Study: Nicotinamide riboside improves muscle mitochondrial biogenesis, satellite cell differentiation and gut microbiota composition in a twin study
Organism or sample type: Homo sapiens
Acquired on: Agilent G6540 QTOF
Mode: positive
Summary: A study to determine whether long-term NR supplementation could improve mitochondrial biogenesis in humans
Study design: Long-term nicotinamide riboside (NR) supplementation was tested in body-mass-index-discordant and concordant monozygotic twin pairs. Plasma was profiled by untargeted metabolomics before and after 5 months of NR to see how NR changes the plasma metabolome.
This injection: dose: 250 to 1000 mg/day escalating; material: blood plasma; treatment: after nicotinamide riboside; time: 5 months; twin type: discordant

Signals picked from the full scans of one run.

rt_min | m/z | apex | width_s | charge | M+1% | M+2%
11.04 | 606.389 | 6.5e2 | 15 | - | - | -
11.04 | 279.161 | 5.6e2 | 20 | - | - | -
11.04 | 316.322 | 4.4e2 | 4 | - | - | -
11.06 | 710.207 | 6.2e2 | 15 | - | - | -
11.07 | 628.501 | 8.6e2 | 10 | - | - | -
11.07 | 245.194 | 5.0e2 | 8 | - | - | -
11.07 | 454.374 | 4.8e2 | 6 | - | - | -
11.07 | 498.400 | 4.7e2 | 20 | - | - | -
11.07 | 645.499 | 4.2e2 | 2 | - | - | -
11.09 | 615.485 | 8.7e2 | 15 | - | - | -
11.09 | 372.348 | 8.2e2 | 9 | - | - | -
11.09 | 391.343 | 8.1e2 | 4 | - | - | -
11.09 | 354.337 | 7.2e2 | 31 | - | - | -
11.10 | 200.164 | 4.8e2 | 15 | - | - | -
11.10 | 452.355 | 3.8e2 | 7 | - | - | -
11.11 | 708.515 | 4.3e2 | 6 | - | - | -
11.11 | 228.231 | 4.0e2 | 7 | - | - | -
11.11 | 107.070 | 3.9e2 | 7 | - | - | -
11.12 | 169.086 | 6.4e2 | 5 | - | - | -
11.12 | 381.341 | 6.4e2 | 21 | - | - | -
11.12 | 224.126 | 5.2e2 | 7 | - | - | -
11.12 | 297.241 | 4.5e2 | 18 | - | - | -
11.12 | 325.204 | 3.9e2 | 6 | - | - | -
11.12 | 732.548 | 3.9e2 | 23 | - | - | -
11.13 | 347.316 | 8.4e2 | 7 | - | - | -
11.13 | 152.116 | 6.5e2 | 6 | - | - | -
11.13 | 410.349 | 5.8e2 | 7 | - | - | -
11.13 | 251.184 | 5.7e2 | 5 | - | - | -
11.13 | 309.300 | 5.1e2 | 5 | - | - | -
11.13 | 149.023 | 4.5e2 | 17 | - | - | -
11.13 | 225.193 | 4.3e2 | 6 | - | - | -
11.13 | 267.199 | 4.2e2 | 2 | - | - | -
11.13 | 421.350 | 4.2e2 | 5 | - | - | -
11.13 | 306.276 | 3.9e2 | 10 | - | - | -
11.14 | 195.184 | 6.3e2 | 10 | - | - | -
11.14 | 92.933 | 5.5e2 | 7 | - | - | -
11.14 | 394.316 | 4.7e2 | 11 | - | - | -
11.14 | 272.259 | 4.3e2 | 6 | - | - | -
11.15 | 409.372 | 1.2e3 | 11 | - | - | -
11.15 | 408.331 | 4.7e2 | 9 | - | - | -
11.15 | 508.545 | 4.5e2 | 25 | - | - | -
11.15 | 572.455 | 4.4e2 | 22 | - | - | -
11.16 | 234.098 | 7.3e2 | 13 | - | - | -
11.16 | 325.201 | 6.2e2 | 23 | - | - | -
11.16 | 528.433 | 5.3e2 | 12 | - | - | -
11.17 | 243.206 | 8.5e2 | 18 | - | - | -
11.17 | 288.255 | 5.4e2 | 13 | - | - | -
11.17 | 289.292 | 5.3e2 | 13 | - | - | -
11.17 | 172.170 | 4.9e2 | 9 | - | - | -
11.17 | 382.338 | 4.0e2 | 7 | - | - | -
11.18 | 227.174 | 1.7e3 | 11 | - | - | -
11.18 | 257.223 | 9.2e2 | 2 | - | - | -
11.18 | 111.056 | 6.2e2 | 12 | - | - | -
11.18 | 213.196 | 6.0e2 | 11 | - | - | -
11.18 | 665.460 | 5.9e2 | 18 | - | - | -
11.18 | 62.928 | 5.3e2 | 9 | - | - | -
11.18 | 629.506 | 4.2e2 | 21 | - | - | -
11.18 | 216.198 | 4.1e2 | 5 | - | - | -
11.19 | 226.179 | 2.0e3 | 86 | - | - | -
11.19 | 378.324 | 1.1e3 | 10 | - | - | -
11.19 | 211.168 | 5.4e2 | 7 | - | - | -
11.19 | 256.226 | 4.3e2 | 10 | - | - | -
11.19 | 563.461 | 4.0e2 | 10 | - | - | -
11.20 | 240.196 | 4.4e2 | 6 | - | - | -
11.20 | 235.132 | 4.0e2 | 10 | - | - | -
11.20 | 426.368 | 3.8e2 | 12 | - | - | -
11.21 | 363.311 | 9.8e2 | 16 | - | - | -
11.21 | 316.319 | 6.0e2 | 10 | - | - | -
11.21 | 319.286 | 5.1e2 | 4 | - | - | -
11.21 | 245.192 | 4.8e2 | 5 | - | - | -
11.21 | 172.096 | 4.7e2 | 12 | - | - | -
11.21 | 350.289 | 4.0e2 | 6 | - | - | -
11.22 | 406.202 | 4.9e2 | 7 | - | - | -
11.22 | 782.566 | 4.9e2 | 7 | - | - | -
11.22 | 200.201 | 3.8e2 | 4 | - | - | -
11.23 | 396.355 | 5.7e2 | 12 | - | - | -
11.23 | 356.314 | 5.5e2 | 15 | - | - | -
11.23 | 138.102 | 4.0e2 | 7 | - | - | -
11.23 | 161.070 | 3.9e2 | 7 | - | - | -
11.24 | 309.297 | 6.3e2 | 8 | - | - | -
11.24 | 134.096 | 5.2e2 | 13 | - | - | -
11.24 | 228.231 | 5.1e2 | 7 | - | - | -
11.24 | 760.579 | 4.9e2 | 27 | - | - | -
11.24 | 606.394 | 4.4e2 | 6 | - | - | -
11.24 | 157.170 | 4.3e2 | 4 | - | - | -
11.25 | 89.060 | 5.0e2 | 10 | - | - | -
11.25 | 392.293 | 4.4e2 | 15 | - | - | -
11.26 | 153.138 | 5.0e2 | 6 | - | - | -
11.26 | 422.347 | 4.9e2 | 32 | - | - | -
11.27 | 214.181 | 8.2e2 | 39 | - | - | -
11.27 | 172.170 | 5.8e2 | 4 | - | - | -
11.27 | 209.161 | 5.2e2 | 4 | - | - | -
11.27 | 341.129 | 4.4e2 | 6 | - | - | -
11.28 | 337.327 | 7.8e2 | 24 | - | - | -
11.28 | 758.570 | 7.2e2 | 16 | - | - | -
11.28 | 196.126 | 5.2e2 | 4 | - | - | -
11.28 | 169.088 | 4.4e2 | 6 | - | - | -
11.28 | 125.070 | 3.8e2 | 28 | - | - | -
11.29 | 199.130 | 1.1e3 | 16 | - | - | -
11.29 | 300.204 | 5.7e2 | 6 | - | - | -
11.29 | 223.177 | 4.6e2 | 13 | - | - | -
11.29 | 782.568 | 4.0e2 | 12 | - | - | -
11.29 | 147.056 | 3.8e2 | 14 | - | - | -
11.29 | 452.355 | 3.8e2 | 5 | - | - | -
11.30 | 234.222 | 7.7e2 | 9 | - | - | -
11.30 | 224.127 | 7.6e2 | 6 | - | - | -
11.30 | 195.186 | 6.4e2 | 6 | - | - | -
11.30 | 135.055 | 5.0e2 | 9 | - | - | -
11.30 | 112.039 | 4.9e2 | 32 | - | - | -
11.30 | 267.170 | 4.8e2 | 6 | - | - | -
11.32 | 409.371 | 1.1e3 | 18 | - | - | -
11.32 | 251.187 | 6.0e2 | 12 | - | - | -
11.32 | 251.155 | 5.2e2 | 19 | - | - | -
11.32 | 306.279 | 4.7e2 | 18 | - | - | -
11.32 | 170.156 | 4.1e2 | 7 | - | - | -
11.33 | 145.985 | 1.2e3 | 33 | - | - | -
11.33 | 454.376 | 7.7e2 | 10 | - | - | -
11.33 | 601.471 | 7.7e2 | 32 | - | - | -
11.33 | 410.344 | 5.8e2 | 13 | - | - | -
11.33 | 297.244 | 4.7e2 | 12 | - | - | -
11.33 | 319.287 | 4.4e2 | 6 | - | - | -
11.33 | 288.254 | 3.9e2 | 12 | - | - | -
11.34 | 209.165 | 8.5e2 | 10 | - | - | -
11.34 | 300.201 | 7.4e2 | 6 | - | - | -
11.34 | 145.076 | 5.9e2 | 15 | - | - | -
11.34 | 255.206 | 5.8e2 | 17 | - | - | -
11.34 | 388.252 | 4.0e2 | 6 | - | - | -
11.35 | 133.078 | 6.2e2 | 6 | - | - | -
11.35 | 240.196 | 4.5e2 | 3 | - | - | -
11.36 | 381.340 | 1.0e3 | 18 | - | - | -
11.36 | 385.352 | 7.8e2 | 13 | - | - | -
11.36 | 223.989 | 4.0e2 | 29 | - | - | -
11.36 | 149.024 | 3.8e2 | 15 | - | - | -
11.37 | 213.143 | 6.8e2 | 23 | - | - | -
11.37 | 313.328 | 5.1e2 | 20 | - | - | -
11.38 | 279.159 | 7.5e2 | 27 | - | - | -
11.38 | 243.207 | 6.3e2 | 9 | - | - | -
11.38 | 344.230 | 5.5e2 | 31 | - | - | -
11.38 | 421.353 | 4.3e2 | 9 | - | - | -
11.39 | 227.175 | 1.4e3 | 6 | - | - | -
11.39 | 498.403 | 5.0e2 | 7 | - | - | -
11.39 | 172.170 | 4.6e2 | 13 | - | - | -
11.40 | 216.197 | 5.6e2 | 17 | - | - | -
11.40 | 131.081 | 4.3e2 | 9 | - | - | -
11.40 | 645.497 | 4.2e2 | 18 | - | - | -
11.40 | 156.137 | 4.0e2 | 6 | - | - | -
11.41 | 239.082 | 1.2e3 | 16 | - | - | -
11.41 | 136.051 | 1.1e3 | 10 | - | - | -
11.41 | 528.435 | 5.5e2 | 9 | - | - | -
11.41 | 396.359 | 5.2e2 | 4 | - | - | -
11.41 | 297.243 | 4.8e2 | 4 | - | - | -
11.41 | 124.040 | 4.6e2 | 9 | - | - | -
11.42 | 147.983 | 8.3e2 | 14 | - | - | -
11.42 | 196.128 | 5.6e2 | 10 | - | - | -
11.42 | 107.069 | 5.2e2 | 5 | - | - | -
11.42 | 352.321 | 5.1e2 | 16 | - | - | -
11.42 | 167.154 | 5.0e2 | 37 | - | - | -
11.42 | 153.139 | 3.9e2 | 7 | - | - | -
11.43 | 164.143 | 5.2e2 | 24 | - | - | -
11.43 | 242.219 | 5.1e2 | 4 | - | - | -
11.43 | 327.203 | 3.9e2 | 16 | - | - | -
11.44 | 147.055 | 5.4e2 | 4 | - | - | -
11.44 | 230.175 | 5.3e2 | 24 | - | - | -
11.44 | 185.165 | 4.2e2 | 4 | - | - | -
11.45 | 262.253 | 8.2e2 | 8 | - | - | -
11.46 | 572.462 | 5.8e2 | 10 | - | - | -
11.46 | 547.399 | 5.6e2 | 84 | - | - | -
11.46 | 313.330 | 4.8e2 | 4 | - | - | -
11.47 | 228.229 | 5.6e2 | 7 | - | - | -
11.47 | 566.572 | 5.5e2 | 13 | - | - | -
11.47 | 309.227 | 4.4e2 | 7 | - | - | -
11.48 | 408.332 | 5.6e2 | 20 | - | - | -
11.48 | 169.130 | 4.1e2 | 4 | - | - | -
11.49 | 200.165 | 6.9e2 | 5 | - | - | -
11.49 | 372.346 | 5.5e2 | 12 | - | - | -
11.49 | 716.553 | 3.8e2 | 21 | - | - | -
11.50 | 92.933 | 4.7e2 | 10 | - | - | -
11.50 | 383.399 | 4.7e2 | 35 | - | - | -
11.50 | 484.382 | 4.3e2 | 6 | - | - | -
11.50 | 150.076 | 4.3e2 | 12 | - | - | -
11.52 | 143.154 | 4.5e2 | 7 | - | - | -
11.52 | 924.024 | 4.0e2 | 5 | - | - | -
11.53 | 378.326 | 9.6e2 | 13 | - | - | -
11.53 | 453.344 | 6.8e2 | 16 | - | - | -
11.53 | 325.204 | 6.6e2 | 4 | - | - | -
11.53 | 300.203 | 6.0e2 | 4 | - | - | -
11.53 | 230.178 | 5.6e2 | 4 | - | - | -
11.53 | 498.402 | 5.1e2 | 4 | - | - | -
11.53 | 400.218 | 4.9e2 | 12 | - | - | -
11.53 | 294.252 | 4.5e2 | 10 | - | - | -
11.53 | 199.180 | 4.3e2 | 10 | - | - | -
11.53 | 335.311 | 3.8e2 | 5 | - | - | -
11.54 | 227.172 | 1.9e3 | 30 | - | - | -
11.54 | 244.262 | 6.2e2 | 5 | - | - | -
11.54 | 440.376 | 5.1e2 | 4 | - | - | -
11.54 | 294.207 | 4.6e2 | 9 | - | - | -
11.55 | 272.257 | 5.7e2 | 12 | - | - | -
11.55 | 410.347 | 5.4e2 | 15 | - | - | -
11.55 | 152.101 | 4.9e2 | 11 | - | - | -
11.55 | 343.296 | 4.9e2 | 5 | - | - | -
